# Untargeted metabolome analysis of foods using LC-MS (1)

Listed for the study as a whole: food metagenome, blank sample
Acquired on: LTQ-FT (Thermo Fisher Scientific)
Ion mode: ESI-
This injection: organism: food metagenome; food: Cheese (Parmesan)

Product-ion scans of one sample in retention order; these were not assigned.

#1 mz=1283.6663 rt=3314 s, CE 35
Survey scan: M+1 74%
560.4382/37
690.5051/32
721.4916/54
836.5023/71
1054.5901/66
1055.6414/37
1062.6455/116
1063.6033/55
1150.5314/61
1151.6910/41
1168.6361/999
1169.6914/456
1265.5621/588
1266.5686/283

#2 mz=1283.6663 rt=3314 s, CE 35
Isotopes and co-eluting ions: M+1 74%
722.4579/31
837.5088/44
1055.6520/57
1063.6987/98
1064.5934/39
1151.7151/44
1169.5420/999
1170.6940/298
1266.5912/609
1267.6027/164

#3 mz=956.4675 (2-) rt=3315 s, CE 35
324.2008/124
624.3154/406
625.2579/39
642.2486/40
721.3896/151
831.3660/38
897.9619/64
938.6477/296
1173.6245/521
1174.7290/133
1270.5447/999
1271.5704/217
1552.7750/65
1553.6371/45
1570.6591/290
1571.8523/116

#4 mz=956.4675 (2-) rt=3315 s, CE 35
324.1886/168
624.3207/413
625.3986/110
642.3956/53
721.4024/131
722.2900/38
831.4721/48
938.7538/529
947.6181/70
1173.6316/527
1174.6080/250
1175.5234/37
1270.6000/999
1271.5676/566
1272.7087/57
1552.7465/113
1553.6272/107
1570.7220/341
1571.7401/245

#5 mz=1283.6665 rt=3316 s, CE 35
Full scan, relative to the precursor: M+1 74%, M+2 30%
722.4170/46
837.5906/61
1055.5873/73
1056.5620/31
1063.6755/101
1064.6871/41
1151.5498/60
1152.7173/31
1168.8339/141
1169.6111/999
1170.6398/409
1266.6140/663
1267.6687/282

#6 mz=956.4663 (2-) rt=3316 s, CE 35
324.1824/118
624.3548/417
642.2679/34
721.3788/136
938.4598/315
939.2234/128
947.6735/50
1173.6564/458
1174.6257/136
1270.5447/999
1271.6602/230
1328.6741/34
1552.5956/88
1553.6320/70
1570.6332/323
1571.6324/84

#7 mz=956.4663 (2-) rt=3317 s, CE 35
324.2539/253
624.3453/474
625.3566/125
642.3559/52
721.3979/173
722.3444/50
739.3704/35
898.4039/41
938.7932/512
939.6253/48
947.5665/38
1173.6155/470
1174.6541/294
1175.6418/53
1270.5674/999
1271.5986/621
1272.6570/95
1552.7057/106
1553.6758/88
1570.6710/295
1571.7689/323
1572.7783/31

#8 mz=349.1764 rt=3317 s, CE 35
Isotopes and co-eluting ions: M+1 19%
130.0271/586
131.0699/52
147.0003/65
164.0275/370
165.0324/37
184.1050/43
200.0364/114
201.0530/48
216.1681/82
218.0235/999
219.1360/155
260.1153/58
277.2289/72
305.2823/92

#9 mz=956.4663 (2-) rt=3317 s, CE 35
324.2765/177
325.2359/33
624.3189/429
625.4685/147
642.4398/73
721.3478/180
722.3488/95
831.3608/37
898.3061/51
938.9979/612
947.7641/56
1173.5823/449
1174.6472/361
1175.5826/56
1270.6157/999
1271.5848/610
1272.6909/214
1552.6617/110
1553.7662/103
1554.6798/36
1570.6177/287
1571.7150/304
1572.8600/100

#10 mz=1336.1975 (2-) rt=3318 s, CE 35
752.6823/72
849.5029/315
850.5197/80
995.5414/148
1121.0148/280
1129.8748/999
1138.8937/64
1148.4484/71
1251.5122/65
1253.6339/104
1254.2521/56
1306.4763/57
1315.1650/152
1315.7695/144
1318.4856/128
1319.1088/211
1579.7836/108
1659.8270/156
1660.8031/73
1676.7247/215
1677.7899/104
1786.8959/59
1787.8308/113
1804.8254/537
1805.7814/255
1822.7736/73
1823.9164/73
1902.9401/68

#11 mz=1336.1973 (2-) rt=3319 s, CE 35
752.5583/106
849.5481/405
850.5187/178
977.5817/87
995.5232/137
1120.9708/155
1121.8647/170
1129.9338/999
1130.6702/237
1138.9756/72
1140.2650/80
1254.2786/84
1306.4176/90
1315.6885/102
1316.3032/90
1318.6719/194
1319.3822/273
1579.9231/74
1659.6064/104
1660.8597/132
1676.7277/137
1677.8636/149
1787.9276/104
1804.8517/441
1805.9465/545
1806.9763/120
1822.8531/97
1823.7644/90

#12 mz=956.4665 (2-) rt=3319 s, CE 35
324.2579/165
624.3558/456
625.4596/103
642.4008/50
721.3776/127
722.4446/53
897.8719/44
898.6525/31
938.4919/201
939.2173/266
1173.6754/496
1174.6238/269
1175.5269/31
1270.5920/999
1271.5969/495
1272.5710/88
1552.7621/81
1553.6362/76
1570.5876/292
1571.6880/212
1572.6376/46

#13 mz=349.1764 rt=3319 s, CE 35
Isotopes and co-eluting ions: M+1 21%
130.0636/568
131.1436/31
147.0083/37
164.0565/230
184.2082/33
200.0903/123
201.1941/39
216.1883/92
218.0739/999
219.1369/118
260.1252/59
277.1818/84
305.1913/89

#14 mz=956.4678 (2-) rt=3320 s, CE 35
324.2183/92
624.3497/465
625.3641/52
642.3806/74
721.3754/158
937.4239/33
938.7339/557
947.6625/46
1173.6355/492
1174.6921/118
1270.5975/999
1271.6123/366
1552.6879/108
1553.7397/62
1570.6749/318
1571.7606/228

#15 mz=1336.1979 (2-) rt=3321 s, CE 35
752.5636/87
838.3084/54
849.5161/414
850.4463/71
977.6942/71
995.5793/139
1092.6522/72
1121.3544/164
1129.8363/999
1139.8942/85
1148.3955/54
1253.7751/112
1306.8785/83
1315.1919/123
1315.8652/112
1318.5168/167
1319.3298/141
1579.7797/79
1580.8252/55
1659.7222/144
1660.8414/82
1676.7948/205
1678.0037/104
1787.7179/93
1804.8590/495
1805.8646/299
1822.9681/108
1902.7501/54

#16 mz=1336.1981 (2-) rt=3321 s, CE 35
752.5680/77
849.5515/304
850.5277/93
995.6997/139
996.7350/75
1121.2469/241
1122.1099/84
1130.0326/999
1130.7386/206
1140.0687/77
1148.7439/79
1254.0540/132
1307.0475/116
1315.5760/169
1316.2062/85
1318.7887/152
1319.4062/254
1580.9093/79
1659.3712/91
1660.8763/100
1676.8267/156
1677.8578/227
1787.7599/89
1788.8284/88
1804.8409/251
1805.8889/504
1806.9052/180
1823.7971/84

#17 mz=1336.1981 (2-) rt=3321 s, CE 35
752.5276/142
838.0622/90
849.5049/448
977.5295/71
995.5786/226
1047.2036/66
1092.5210/69
1120.6176/115
1121.2330/122
1129.6088/999
1138.7185/106
1139.6394/64
1148.1239/131
1245.0150/100
1251.1963/79
1253.6637/214
1306.3695/124
1315.1097/240
1318.5946/355
1579.7919/114
1659.7714/228
1676.7983/316
1786.9480/102
1787.7667/92
1804.8524/879
1822.7727/153
1884.7745/62
1903.1038/80

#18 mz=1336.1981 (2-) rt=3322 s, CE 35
849.5076/422
850.4843/341
995.7064/152
996.6263/115
1121.3939/257
1122.1974/260
1130.0562/831
1130.8142/999
1139.4619/127
1140.4679/167
1148.9574/186
1254.5726/270
1307.2853/114
1315.7766/159
1316.5034/275
1319.5149/455
1320.3021/140
1660.8687/186
1676.9642/114
1677.8002/263
1678.7753/215
1788.8239/130
1804.9181/236
1805.8289/655
1806.8293/582
1807.8759/113
1823.9152/132
1824.9249/137

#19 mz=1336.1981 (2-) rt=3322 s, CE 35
849.5712/222
850.5821/225
995.5715/93
996.6046/93
1048.0465/86
1121.4421/171
1122.1439/126
1130.5266/999
1131.3022/317
1139.8276/110
1140.8362/73
1149.1945/84
1252.0535/79
1254.9828/148
1307.4309/99
1316.4020/308
1319.5874/316
1320.4410/143
1660.8262/124
1661.8389/117
1677.8298/146
1678.8718/169
1788.7600/85
1804.9640/93
1806.0247/416
1806.9332/391
1807.8942/143
1824.8187/84

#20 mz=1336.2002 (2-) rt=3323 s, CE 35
752.4125/77
849.4802/375
850.5420/97
995.4886/129
1092.6174/60
1108.6991/55
1120.9235/217
1129.8864/999
1139.3470/131
1223.5013/53
1231.9332/72
1251.4235/54
1253.9821/159
1306.5573/86
1315.3694/347
1318.4974/163
1319.1437/168
1580.7472/59
1659.7867/121
1660.8431/68
1676.8240/202
1677.8829/100
1787.7316/85
1804.8617/534
1805.8207/288
1822.8269/66
1823.9211/65
1902.8951/58

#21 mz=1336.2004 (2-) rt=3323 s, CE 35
752.5106/71
849.4517/262
850.4867/107
995.4933/121
1047.5634/69
1121.0128/165
1121.8298/68
1129.9850/999
1130.7852/101
1148.4060/66
1254.0687/151
1306.9116/64
1315.5790/212
1316.2266/63
1318.5898/166
1319.4008/181
1579.8370/69
1659.7615/124
1660.8022/97
1676.8011/113
1677.8301/147
1787.8182/87
1788.8717/66
1804.7683/404
1805.8883/347
1806.8118/94
1822.7836/86
1823.9578/68

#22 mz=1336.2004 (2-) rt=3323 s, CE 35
752.5347/114
849.5159/393
902.1191/53
995.5288/160
1092.5150/86
1120.5465/169
1121.2607/74
1129.5818/999
1138.5720/49
1139.6897/64
1148.3726/94
1245.2026/65
1251.1855/109
1253.6514/181
1306.3193/81
1315.2275/221
1318.2023/85
1318.8027/226
1579.8661/107
1658.7072/55
1659.8368/211
1676.7743/211
1786.7150/97
1787.7137/110
1804.7799/874
1822.8939/143
1903.0052/64
1919.8967/54

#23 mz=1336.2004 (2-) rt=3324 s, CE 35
752.5052/97
849.4626/471
850.5333/345
995.5060/149
1120.9907/170
1121.7698/309
1130.1310/999
1130.9271/657
1139.8953/94
1254.0790/132
1254.8082/91
1306.6366/96
1307.3630/104
1315.5697/259
1316.2092/156
1319.3373/522
1320.1995/139
1660.7216/236
1676.8649/159
1677.8699/293
1678.9434/123
1787.8577/152
1788.7899/134
1804.8777/331
1805.8817/793
1806.9211/346
1823.8578/104
1903.8744/92

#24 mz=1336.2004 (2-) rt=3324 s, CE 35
849.5698/290
850.5474/195
851.5084/66
995.5902/75
996.5989/89
1121.4949/171
1122.2283/199
1130.0205/233
1130.7712/999
1131.7900/62
1139.9419/88
1149.2662/96
1254.5994/157
1307.4270/141
1316.3004/274
1319.5426/259
1320.3311/199
1581.8087/71
1660.7704/116
1661.7784/116
1677.8754/140
1678.8151/159
1788.8363/94
1805.2786/154
1805.9742/292
1806.8092/459
1807.8303/155
1824.8607/80

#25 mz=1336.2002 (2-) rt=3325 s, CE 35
582.4487/58
752.5310/111
838.0927/47
849.4493/351
995.4915/177
1092.6201/50
1108.6826/52
1120.8792/225
1129.6388/999
1139.6985/69
1148.2322/62
1231.6692/73
1253.6006/109
1305.6082/52
1306.4473/92
1315.1670/220
1318.5698/311
1319.3362/95
1579.8104/88
1658.6173/53
1659.8859/194
1676.8029/279
1786.8053/91
1787.8751/64
1804.8289/716
1805.8676/76
1822.8395/98
1902.8679/63

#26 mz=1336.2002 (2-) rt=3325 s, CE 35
752.5944/93
849.5838/398
850.5349/280
995.5535/117
996.5444/105
1121.0548/149
1121.8154/283
1130.0779/999
1130.7212/651
1140.0029/118
1148.9126/99
1251.9266/118
1254.3778/193
1315.6794/266
1316.4353/187
1319.3383/480
1580.7845/102
1659.8228/120
1660.8593/175
1676.8201/100
1677.8401/234
1678.8180/105
1787.9298/103
1804.7904/273
1805.8480/629
1806.8883/355
1823.8451/95
1976.2196/295

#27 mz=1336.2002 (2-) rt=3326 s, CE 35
849.5847/251
850.5388/197
851.5717/71
995.6343/101
996.6107/96
1121.5553/109
1122.2631/183
1130.5630/999
1131.2762/310
1139.6034/76
1140.4642/109
1181.5718/140
1245.9089/73
1254.7511/207
1307.8744/80
1316.3219/332
1319.6235/311
1320.3702/212
1660.8264/119
1661.7729/127
1677.8428/163
1678.8578/159
1788.7640/107
1804.9187/111
1805.8928/274
1806.8650/456
1807.8905/134
1824.9496/79

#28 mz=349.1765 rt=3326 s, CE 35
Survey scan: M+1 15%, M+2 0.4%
130.1250/593
131.1183/41
164.0712/113
200.0991/137
201.1866/36
216.2019/100
218.0669/999
219.1587/136
260.1022/58
277.1693/71
305.1761/61

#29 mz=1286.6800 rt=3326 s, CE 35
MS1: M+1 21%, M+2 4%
837.5200/39
1056.6382/70
1063.7222/51
1064.6466/80
1152.6714/77
1168.8057/31
1169.8767/232
1170.6489/999
1171.6221/248
1267.5610/739
1268.5725/180

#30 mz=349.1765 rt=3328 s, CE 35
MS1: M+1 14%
129.9884/504
164.0614/109
200.1393/136
216.2157/88
218.1136/999
260.1616/71
277.1769/67
305.2785/48

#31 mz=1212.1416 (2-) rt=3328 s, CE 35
1168.2996/465
1190.2422/999

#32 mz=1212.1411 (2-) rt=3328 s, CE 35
1168.1287/166
1168.7996/270
1190.4036/999

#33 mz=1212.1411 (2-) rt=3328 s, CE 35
1168.1157/539
1190.0679/999

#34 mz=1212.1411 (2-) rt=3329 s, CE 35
1168.8755/382
1190.7860/999

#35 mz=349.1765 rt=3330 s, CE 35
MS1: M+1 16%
129.9820/518
164.0439/127
200.0041/137
216.1981/92
218.0374/999
260.1337/49
277.2631/83
305.2789/62

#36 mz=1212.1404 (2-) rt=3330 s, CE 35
1168.2554/471
1190.2568/999

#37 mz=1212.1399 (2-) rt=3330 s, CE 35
1168.1051/163
1168.7939/243
1190.3846/999
1191.1941/50

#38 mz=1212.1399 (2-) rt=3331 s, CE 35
1168.0992/496
1190.0552/999

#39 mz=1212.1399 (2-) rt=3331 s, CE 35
1168.8408/398
1190.7356/999

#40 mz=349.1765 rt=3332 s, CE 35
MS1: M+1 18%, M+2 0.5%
130.0684/500
164.0584/124
200.1433/117
216.2058/76
218.0935/999
260.1248/59
277.2696/84
305.2600/59

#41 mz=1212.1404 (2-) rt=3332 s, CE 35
1168.3108/476
1190.2592/999

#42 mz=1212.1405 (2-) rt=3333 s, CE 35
1168.1149/287
1168.8018/370
1190.0480/533
1190.6805/999

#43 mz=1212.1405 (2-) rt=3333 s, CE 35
1168.0825/556
1190.0515/999

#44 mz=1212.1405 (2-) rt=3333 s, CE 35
1168.8212/387
1190.8005/999

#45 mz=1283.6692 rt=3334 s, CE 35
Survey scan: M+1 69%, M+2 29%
721.4109/86
836.5553/62
1054.6407/71
1062.7136/117
1150.7100/62
1168.5784/999
1260.6122/38
1265.5029/508

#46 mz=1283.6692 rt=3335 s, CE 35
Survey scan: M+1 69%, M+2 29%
721.4178/67
836.4604/67
1054.5475/76
1055.6646/53
1062.6230/147
1063.7369/83
1150.6149/61
1151.6191/43
1168.6006/999
1169.5941/661
1265.5310/593
1266.6681/398

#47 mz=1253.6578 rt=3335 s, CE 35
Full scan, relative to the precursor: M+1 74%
477.4003/39
607.4225/41
721.5132/124
814.4700/39
836.5032/90
911.4734/37
1024.5994/116
1032.5641/188
1120.6954/70
1138.5127/999
1235.5233/583

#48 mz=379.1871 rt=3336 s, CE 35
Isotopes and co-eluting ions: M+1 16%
260.2111/31
278.2228/110
335.2607/999

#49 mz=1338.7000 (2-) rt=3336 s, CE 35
638.5784/120
849.5047/142
850.5699/217
851.5183/142
978.5131/119
995.5588/96
996.7167/189
1121.9778/319
1122.6494/129
1130.4858/637
1131.2411/692
1139.9844/98
1181.6930/352
1182.6868/227
1246.3193/89
1255.2428/229
1295.7170/135
1296.7139/130
1307.4539/122
1316.8130/220
1320.2261/999
1660.7709/201
1661.7897/266
1678.0260/126
1678.8921/107
1805.7571/168
1806.8314/409
1807.8771/310

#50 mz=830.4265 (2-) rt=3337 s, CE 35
808.4751/999

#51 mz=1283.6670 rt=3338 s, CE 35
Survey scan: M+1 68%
560.4548/43
592.4396/34
721.5195/56
836.4388/56
867.4362/39
1054.5615/73
1062.6200/181
1150.7032/76
1168.6077/999
1260.5614/56
1264.9460/34
1265.5609/518
